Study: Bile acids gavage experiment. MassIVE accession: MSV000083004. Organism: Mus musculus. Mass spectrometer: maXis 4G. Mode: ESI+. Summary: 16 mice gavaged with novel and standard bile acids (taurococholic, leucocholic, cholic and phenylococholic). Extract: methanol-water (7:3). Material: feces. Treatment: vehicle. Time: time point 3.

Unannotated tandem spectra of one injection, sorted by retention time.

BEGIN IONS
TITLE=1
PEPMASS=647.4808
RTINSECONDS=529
89.067 107
117.091 50
145.129 50
147.106 51
153.094 60
184.890 59
191.130 173
199.093 76
257.138 63
333.239 212
335.260 88
337.234 999
338.239 223
339.242 85
376.883 102
503.338 56
644.002 61
645.456 54
END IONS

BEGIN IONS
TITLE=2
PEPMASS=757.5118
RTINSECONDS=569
89.065 345
103.082 209
133.089 999
147.103 666
159.143 270
165.104 212
169.089 230
177.115 433
186.129 526
191.129 590
193.138 263
199.097 247
205.145 365
213.110 427
215.146 216
233.173 221
403.229 231
757.509 997
END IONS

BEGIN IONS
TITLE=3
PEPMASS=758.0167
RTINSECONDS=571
133.089 794
147.102 290
159.140 287
171.122 167
177.112 488
179.115 208
180.111 242
186.127 417
191.128 614
194.123 172
205.143 216
213.110 244
222.152 244
235.151 186
271.150 172
315.176 168
447.296 280
758.015 999
END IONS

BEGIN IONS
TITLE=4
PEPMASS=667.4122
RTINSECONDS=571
147.102 73
150.096 64
159.145 101
187.118 130
270.973 70
311.292 101
313.201 69
377.203 66
417.242 82
447.243 71
476.290 80
505.338 131
588.353 75
599.424 999
600.433 294
601.429 84
603.398 72
621.406 177
END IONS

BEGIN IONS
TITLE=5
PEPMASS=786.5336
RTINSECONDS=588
99.086 196
101.098 139
117.094 178
133.091 270
145.124 229
147.104 201
157.123 150
177.113 201
186.126 449
191.130 211
199.092 162
213.114 168
215.145 281
222.152 146
227.123 169
244.166 176
373.216 142
786.543 999
END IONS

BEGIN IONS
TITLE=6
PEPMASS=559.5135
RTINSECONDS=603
90.982 57
158.969 160
175.039 95
198.084 49
216.919 72
218.918 58
226.947 68
240.920 154
279.124 48
285.134 67
307.187 50
308.903 89
312.868 50
330.883 58
348.901 53
379.131 50
398.873 67
559.510 999
END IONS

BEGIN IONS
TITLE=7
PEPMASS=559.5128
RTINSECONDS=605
158.966 79
194.092 42
216.921 48
218.919 41
222.900 53
226.956 65
240.914 155
280.914 69
284.914 54
308.905 127
330.894 84
338.170 40
340.866 56
349.904 46
557.466 59
559.514 999
END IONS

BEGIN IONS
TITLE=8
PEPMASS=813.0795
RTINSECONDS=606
133.089 501
147.106 438
157.121 386
175.136 999
177.121 354
179.120 400
186.135 515
191.124 481
205.149 438
215.145 924
226.946 386
244.171 809
270.978 383
301.162 374
302.209 423
389.260 354
563.390 389
813.085 348
END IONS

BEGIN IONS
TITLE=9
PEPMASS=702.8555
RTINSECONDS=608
103.080 98
117.094 105
133.089 142
158.967 82
199.094 85
226.951 999
227.959 118
249.177 71
263.199 73
298.970 128
331.206 76
359.203 71
362.929 167
389.254 84
431.259 72
451.268 72
622.419 75
679.459 73
END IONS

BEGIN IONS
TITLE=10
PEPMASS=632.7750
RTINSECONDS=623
119.087 47
135.008 40
157.118 43
177.089 46
219.125 56
226.951 999
277.067 38
278.148 39
294.934 56
320.948 39
331.209 42
362.926 147
387.228 41
387.321 43
430.913 124
477.439 43
621.431 45
END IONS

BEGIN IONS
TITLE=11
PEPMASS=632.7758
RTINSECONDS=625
90.983 41
133.089 50
135.006 78
156.990 41
158.964 71
163.153 46
195.105 41
215.134 44
226.950 999
288.920 44
294.939 96
362.930 241
430.912 130
438.782 53
447.297 69
482.796 43
563.361 44
621.429 41
END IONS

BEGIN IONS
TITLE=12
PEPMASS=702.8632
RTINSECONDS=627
135.012 46
137.066 57
144.078 41
158.964 89
177.119 75
194.119 47
226.952 999
236.193 40
244.166 53
255.155 58
294.940 62
298.970 41
362.932 159
447.292 42
448.278 47
505.326 45
563.360 44
679.446 47
END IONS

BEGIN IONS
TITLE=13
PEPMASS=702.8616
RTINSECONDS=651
117.094 34
158.966 112
193.079 33
197.078 36
213.113 46
226.951 999
227.129 44
233.174 36
294.938 68
362.888 34
362.921 142
363.207 62
389.253 59
430.897 54
551.765 34
563.360 45
621.422 64
671.389 71
END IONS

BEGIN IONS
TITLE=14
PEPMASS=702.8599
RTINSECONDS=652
158.964 95
176.062 43
226.952 999
228.958 59
253.112 34
277.063 32
282.144 34
294.945 118
362.924 170
381.194 32
387.226 64
430.912 55
463.244 35
521.338 33
563.369 62
615.405 39
633.420 37
671.369 65
END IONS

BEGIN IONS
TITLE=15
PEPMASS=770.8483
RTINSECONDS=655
123.045 53
158.963 97
161.023 53
161.118 76
177.111 51
195.099 68
198.967 50
213.104 139
226.950 999
227.959 72
235.189 49
294.943 76
312.031 60
362.923 478
411.123 50
429.091 75
430.912 243
498.893 50
END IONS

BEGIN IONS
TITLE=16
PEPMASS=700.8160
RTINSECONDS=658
161.120 77
177.116 87
213.113 64
226.951 999
294.942 231
295.146 63
327.004 100
327.184 71
361.132 77
362.926 425
403.219 96
430.913 640
468.226 64
489.325 64
498.907 106
499.232 82
525.848 73
665.433 75
END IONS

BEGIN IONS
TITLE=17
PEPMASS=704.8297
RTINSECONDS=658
129.093 107
135.003 65
158.961 82
206.042 58
226.950 999
244.169 132
247.825 59
294.937 231
298.971 71
362.924 618
367.033 64
409.265 163
430.909 722
438.795 65
498.893 162
524.834 73
701.352 63
701.424 59
END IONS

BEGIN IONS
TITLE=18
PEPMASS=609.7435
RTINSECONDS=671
99.082 126
136.015 140
158.965 208
175.134 145
200.957 599
226.953 334
233.171 112
268.958 155
270.978 999
271.980 225
279.225 188
324.994 114
336.926 393
365.145 130
389.245 133
395.248 117
406.956 157
606.462 127
END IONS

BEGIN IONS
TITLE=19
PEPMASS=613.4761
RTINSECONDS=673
124.091 11
135.007 79
160.125 11
163.082 9
202.998 10
203.022 12
205.011 10
206.044 11
217.048 10
219.099 14
270.973 18
275.091 11
283.258 16
341.019 13
342.042 10
345.179 21
611.388 12
613.479 999
END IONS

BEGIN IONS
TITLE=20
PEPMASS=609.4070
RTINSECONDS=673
83.091 125
135.008 271
200.955 653
209.161 131
226.950 246
233.177 137
251.125 140
270.979 999
323.146 115
331.195 149
336.927 298
337.934 169
341.001 161
351.183 113
389.243 146
447.264 124
474.949 115
541.483 127
END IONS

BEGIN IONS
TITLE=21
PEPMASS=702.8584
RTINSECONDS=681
115.072 42
123.043 55
129.093 36
132.991 40
158.966 148
161.127 41
195.102 87
197.117 38
226.952 999
227.958 59
294.940 100
315.180 34
362.925 183
430.917 72
501.384 36
569.384 46
638.476 35
645.371 79
END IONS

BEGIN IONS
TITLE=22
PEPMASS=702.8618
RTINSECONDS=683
158.966 253
165.011 45
177.112 39
223.092 43
226.952 999
227.958 58
230.168 42
270.107 37
285.180 45
293.135 38
362.924 304
363.928 44
430.915 55
431.276 44
569.382 36
645.363 44
673.387 39
682.765 36
END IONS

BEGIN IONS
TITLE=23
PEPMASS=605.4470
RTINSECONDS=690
100.056 38
123.123 30
131.075 71
200.956 132
237.069 32
274.956 47
277.130 32
281.097 32
291.170 38
325.205 43
331.201 30
336.921 83
343.219 50
421.217 34
453.308 36
469.362 42
547.319 37
605.451 999
END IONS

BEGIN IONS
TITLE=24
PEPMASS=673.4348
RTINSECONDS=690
117.095 49
123.043 91
158.967 50
175.038 60
200.952 123
209.075 48
221.042 62
226.954 154
236.143 49
278.146 57
299.045 49
325.218 62
341.199 45
605.452 999
606.457 325
607.438 55
607.469 46
609.085 44
END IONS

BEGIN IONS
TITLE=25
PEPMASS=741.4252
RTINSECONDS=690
163.002 53
167.033 47
200.959 74
207.104 51
213.107 73
215.149 53
226.948 162
231.964 49
237.109 82
257.135 53
271.003 48
293.151 67
319.229 56
381.175 51
605.451 999
606.455 272
607.450 124
739.688 51
END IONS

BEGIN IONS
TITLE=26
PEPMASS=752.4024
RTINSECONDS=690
181.090 69
199.094 73
211.095 70
226.956 186
309.128 95
310.998 63
323.148 69
327.138 66
327.171 105
337.185 73
361.186 65
407.169 73
409.176 71
433.257 72
709.376 999
710.386 600
711.379 689
712.378 468
END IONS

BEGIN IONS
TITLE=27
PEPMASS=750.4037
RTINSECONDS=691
117.094 38
158.965 88
191.028 39
226.956 78
270.973 114
277.181 42
294.145 42
295.146 59
337.087 43
350.213 51
393.169 40
406.951 69
409.053 44
479.183 40
709.376 999
710.388 438
711.374 443
712.386 145
END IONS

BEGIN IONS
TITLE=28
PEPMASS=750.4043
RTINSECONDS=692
176.124 59
200.949 59
202.121 49
213.053 56
217.203 49
226.953 220
227.952 49
270.974 115
295.007 56
301.065 49
447.277 57
475.278 65
709.315 99
709.378 999
710.386 530
711.375 518
712.370 289
747.550 51
END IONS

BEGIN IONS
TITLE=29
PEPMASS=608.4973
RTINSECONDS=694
123.043 79
135.002 273
158.962 86
200.954 153
237.109 55
270.973 139
283.263 87
295.138 51
303.224 69
323.140 69
328.260 77
335.160 58
339.134 47
539.234 48
605.452 149
606.414 56
606.455 121
608.497 999
END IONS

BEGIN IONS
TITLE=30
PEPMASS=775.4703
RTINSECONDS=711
104.997 91
161.018 52
219.160 77
226.954 203
268.964 58
298.977 138
299.194 55
328.191 49
336.927 53
337.262 49
429.368 50
520.076 51
595.410 57
639.443 133
639.493 999
640.502 280
641.501 109
709.519 86
END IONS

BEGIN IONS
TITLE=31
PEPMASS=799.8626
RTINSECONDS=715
115.078 48
158.967 322
159.139 97
175.132 56
199.093 58
215.130 47
226.953 999
227.956 78
270.973 71
281.126 51
352.216 47
362.931 56
409.262 55
430.904 112
564.391 51
595.469 68
611.914 61
797.622 67
END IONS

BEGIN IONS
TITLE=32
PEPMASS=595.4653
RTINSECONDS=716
102.957 29
111.083 28
135.007 63
149.095 28
153.092 27
158.969 64
184.986 27
191.029 29
197.078 45
211.100 33
221.076 27
310.319 28
311.018 28
323.150 25
327.354 25
335.155 42
340.365 26
595.469 999
END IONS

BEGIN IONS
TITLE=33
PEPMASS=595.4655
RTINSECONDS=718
143.053 44
164.081 45
173.021 37
207.124 39
212.992 56
221.120 41
226.943 44
245.089 47
251.083 41
277.169 36
312.330 61
323.147 84
331.177 47
438.217 39
595.469 999
END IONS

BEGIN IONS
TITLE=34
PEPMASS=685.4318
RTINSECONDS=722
685.434 999
END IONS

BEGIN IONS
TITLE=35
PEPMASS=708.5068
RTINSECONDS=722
89.066 81
103.023 64
103.076 62
123.051 75
132.988 78
147.099 62
439.200 175
495.269 533
496.270 283
551.182 80
551.328 999
552.328 407
607.390 850
608.397 334
640.504 71
640.850 63
663.452 563
664.453 164
END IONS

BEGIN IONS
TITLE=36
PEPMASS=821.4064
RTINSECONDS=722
135.005 44
158.966 70
177.120 36
197.118 51
226.955 101
270.975 50
274.942 53
338.969 40
369.180 38
405.250 37
425.946 42
447.244 52
551.152 44
575.331 41
685.358 89
685.433 999
686.435 403
687.455 98
END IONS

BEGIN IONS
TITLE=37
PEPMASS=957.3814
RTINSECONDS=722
158.966 108
195.100 60
226.953 999
233.120 41
237.111 44
291.121 53
292.152 70
293.139 100
293.181 126
294.145 74
294.940 126
295.152 776
296.116 83
296.149 155
297.125 48
685.435 145
686.438 90
687.430 52
END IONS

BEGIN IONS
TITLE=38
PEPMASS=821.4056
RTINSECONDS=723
133.091 50
158.123 72
159.138 44
161.030 47
177.112 46
226.952 169
311.006 70
347.146 50
432.265 44
438.286 48
453.220 44
475.366 59
548.235 46
553.188 46
685.437 999
686.436 427
687.438 107
687.579 44
END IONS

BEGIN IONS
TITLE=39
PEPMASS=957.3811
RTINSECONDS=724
158.966 145
224.020 47
226.953 999
237.110 78
281.135 74
291.114 115
293.133 160
293.176 75
294.938 113
295.118 113
295.151 727
296.149 52
297.123 73
311.015 65
430.916 70
670.592 52
685.429 129
686.441 90
END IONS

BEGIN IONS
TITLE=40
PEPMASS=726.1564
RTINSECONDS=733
117.098 52
175.132 22
181.086 23
186.126 37
211.135 21
226.951 74
237.104 19
253.142 21
302.202 19
311.057 19
367.165 35
554.870 18
623.416 19
685.431 999
686.437 446
687.444 103
688.432 20
723.499 21
END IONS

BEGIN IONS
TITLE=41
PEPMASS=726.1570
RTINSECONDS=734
115.069 29
169.089 35
199.086 40
205.047 37
225.988 35
226.953 44
267.119 35
270.979 41
301.105 29
315.008 44
331.221 29
356.067 29
447.278 35
453.184 31
685.434 999
686.435 404
687.436 105
726.167 46
END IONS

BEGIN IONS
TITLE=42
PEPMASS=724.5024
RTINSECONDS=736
107.028 38
125.058 39
157.118 41
208.099 38
226.951 42
270.984 48
287.147 37
314.999 52
325.098 41
383.161 46
385.036 41
450.969 42
451.230 55
466.828 38
563.369 57
685.434 999
686.430 361
687.434 85
END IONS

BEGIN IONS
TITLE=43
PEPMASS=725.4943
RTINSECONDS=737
147.009 33
157.120 32
168.991 34
193.143 32
205.046 38
215.142 35
226.954 119
267.835 39
278.995 32
362.929 50
381.177 34
383.066 33
387.096 37
479.192 32
561.448 33
685.433 999
686.438 575
687.435 56
END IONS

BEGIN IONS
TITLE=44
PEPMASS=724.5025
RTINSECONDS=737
133.096 48
186.123 57
209.076 81
230.147 63
255.117 59
267.120 65
315.015 90
323.150 51
331.218 51
347.191 51
381.190 55
385.234 50
438.290 50
451.244 66
453.247 62
519.003 48
685.433 999
686.436 322
END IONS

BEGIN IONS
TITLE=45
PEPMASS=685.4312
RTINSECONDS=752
115.078 36
123.044 69
124.046 42
148.985 35
158.965 110
167.061 36
195.108 47
200.950 50
221.116 56
223.098 83
226.950 126
235.126 45
343.211 41
345.179 58
346.237 53
373.187 38
411.169 49
685.435 999
END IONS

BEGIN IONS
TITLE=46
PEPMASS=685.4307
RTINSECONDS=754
173.023 57
177.081 44
181.086 51
203.063 41
226.949 124
233.112 36
241.192 37
275.011 40
307.151 38
313.123 37
323.139 44
343.083 38
383.188 38
385.210 37
397.173 37
682.452 37
683.618 46
685.427 999
END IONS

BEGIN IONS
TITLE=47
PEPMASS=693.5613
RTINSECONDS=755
123.039 62
158.967 143
171.101 58
191.031 80
193.083 76
226.950 76
237.106 133
251.121 59
273.169 56
279.156 70
295.145 81
337.036 70
337.203 109
353.269 111
367.166 57
409.211 56
570.845 58
693.556 999
END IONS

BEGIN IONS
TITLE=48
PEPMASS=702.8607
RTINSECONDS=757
145.122 70
158.966 120
189.017 51
193.084 57
201.059 45
209.109 56
214.121 47
226.950 999
298.978 64
311.002 49
313.188 49
330.203 50
351.040 44
361.246 46
362.923 141
387.197 56
499.247 56
591.086 52
END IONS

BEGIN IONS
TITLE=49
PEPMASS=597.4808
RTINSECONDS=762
97.061 70
124.051 61
137.058 101
179.072 65
191.068 130
195.104 67
226.952 305
256.907 73
293.138 71
321.072 63
323.017 60
323.074 60
325.148 84
327.175 82
367.188 62
484.198 67
595.261 74
597.481 999
END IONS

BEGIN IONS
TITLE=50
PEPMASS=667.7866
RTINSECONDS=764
103.014 65
214.159 65
226.949 225
236.135 78
254.053 61
277.145 61
305.867 60
311.294 148
319.153 61
362.922 101
380.258 61
409.782 65
417.244 70
423.227 66
501.190 66
597.480 999
598.484 384
599.488 101
END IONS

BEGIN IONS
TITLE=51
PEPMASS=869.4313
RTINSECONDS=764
90.969 36
123.043 29
158.965 140
163.080 29
172.043 28
219.162 28
224.081 31
226.951 999
227.947 37
228.960 39
292.137 28
294.940 43
295.145 54
295.993 28
362.931 51
597.471 202
598.482 48
599.310 29
END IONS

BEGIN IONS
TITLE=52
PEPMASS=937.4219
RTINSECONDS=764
129.091 54
151.099 60
158.965 275
162.056 56
178.091 69
226.950 999
227.949 103
228.955 79
260.180 53
260.931 50
321.203 49
343.103 75
361.193 61
362.935 108
363.286 67
430.903 48
457.929 55
597.463 63
END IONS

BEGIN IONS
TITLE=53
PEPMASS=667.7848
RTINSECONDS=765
157.109 77
175.136 97
208.136 73
226.955 413
233.177 89
237.108 109
279.118 70
312.225 67
323.145 71
362.924 103
389.238 76
505.338 92
597.481 999
598.484 522
599.476 137
603.189 67
620.404 71
665.344 83
END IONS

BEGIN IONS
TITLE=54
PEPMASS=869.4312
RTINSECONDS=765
129.096 34
134.020 23
158.964 158
226.951 999
227.948 26
228.952 43
241.107 24
253.156 31
279.154 23
279.183 23
294.933 53
295.138 59
324.939 24
461.175 29
475.418 23
489.978 22
597.482 103
598.476 48
END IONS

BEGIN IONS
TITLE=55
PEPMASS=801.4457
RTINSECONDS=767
90.982 188
158.965 637
160.041 27
209.109 39
212.974 27
215.145 31
216.924 30
223.096 37
226.907 25
226.924 45
226.951 999
227.954 39
267.109 25
329.003 25
364.237 30
505.325 26
597.487 64
598.456 27
END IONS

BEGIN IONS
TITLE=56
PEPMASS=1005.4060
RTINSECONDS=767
158.961 33
226.951 999
241.008 28
294.942 124
295.151 50
295.939 27
319.069 40
362.923 267
416.347 31
428.211 35
430.903 110
430.950 30
451.230 30
535.296 36
597.440 30
END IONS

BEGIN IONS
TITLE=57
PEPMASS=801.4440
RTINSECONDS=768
90.982 165
132.988 44
150.062 43
158.965 928
206.141 31
226.951 999
227.954 36
237.162 31
253.138 33
295.157 33
337.192 34
351.186 40
353.187 33
479.015 35
597.487 125
599.483 33
799.691 34
END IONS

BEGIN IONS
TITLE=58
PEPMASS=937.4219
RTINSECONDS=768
90.983 31
158.964 124
176.071 26
226.904 24
226.950 999
227.951 51
228.957 23
228.995 19
269.030 21
294.941 37
298.989 20
362.926 107
363.195 21
427.176 19
613.467 21
END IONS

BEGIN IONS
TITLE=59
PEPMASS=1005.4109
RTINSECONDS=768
132.984 36
158.960 69
175.030 43
209.089 35
226.950 999
228.948 75
283.009 42
294.934 258
297.121 37
298.032 47
298.977 43
362.923 559
363.927 48
383.037 37
424.969 42
430.913 299
433.357 36
657.316 42
END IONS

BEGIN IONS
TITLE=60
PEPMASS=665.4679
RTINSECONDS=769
90.983 29
115.076 31
117.090 25
158.964 21
175.097 22
193.083 27
226.952 55
253.138 38
273.177 29
337.171 22
342.222 28
409.274 36
447.286 25
505.334 49
597.401 24
597.483 999
598.484 406
599.480 120
END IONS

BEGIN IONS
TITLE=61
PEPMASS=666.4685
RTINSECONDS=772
157.085 63
157.122 87
226.951 433
227.948 81
233.173 60
283.115 82
311.142 89
327.002 68
395.067 60
447.283 94
463.208 55
597.422 87
597.485 999
598.491 330
599.485 202
621.372 64
621.406 61
663.461 78
END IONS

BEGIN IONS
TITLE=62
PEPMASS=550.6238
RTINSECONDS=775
90.979 34
158.965 59
193.085 34
209.070 33
215.028 39
223.096 33
237.110 52
249.136 33
277.178 33
279.116 30
298.341 161
307.198 30
345.153 34
367.031 29
379.240 29
415.011 29
423.206 30
550.625 999
END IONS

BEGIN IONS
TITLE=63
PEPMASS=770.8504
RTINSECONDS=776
120.992 69
135.004 87
135.087 72
158.967 142
194.083 65
205.038 76
212.993 65
226.950 999
231.058 99
237.109 73
263.120 78
270.964 71
281.137 85
294.940 127
321.165 83
362.921 432
430.913 90
534.500 67
END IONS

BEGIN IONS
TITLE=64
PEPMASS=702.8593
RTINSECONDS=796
90.982 31
148.926 11
158.966 166
173.096 10
200.958 35
226.951 999
227.958 22
228.955 19
259.057 11
294.935 48
362.924 135
374.133 12
430.908 29
450.883 12
493.875 11
498.892 14
581.275 12
652.808 11
END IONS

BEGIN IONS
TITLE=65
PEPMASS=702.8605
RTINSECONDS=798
90.981 15
158.967 165
200.952 15
226.952 999
227.954 39
228.959 29
294.940 53
362.924 129
363.929 15
430.906 64
END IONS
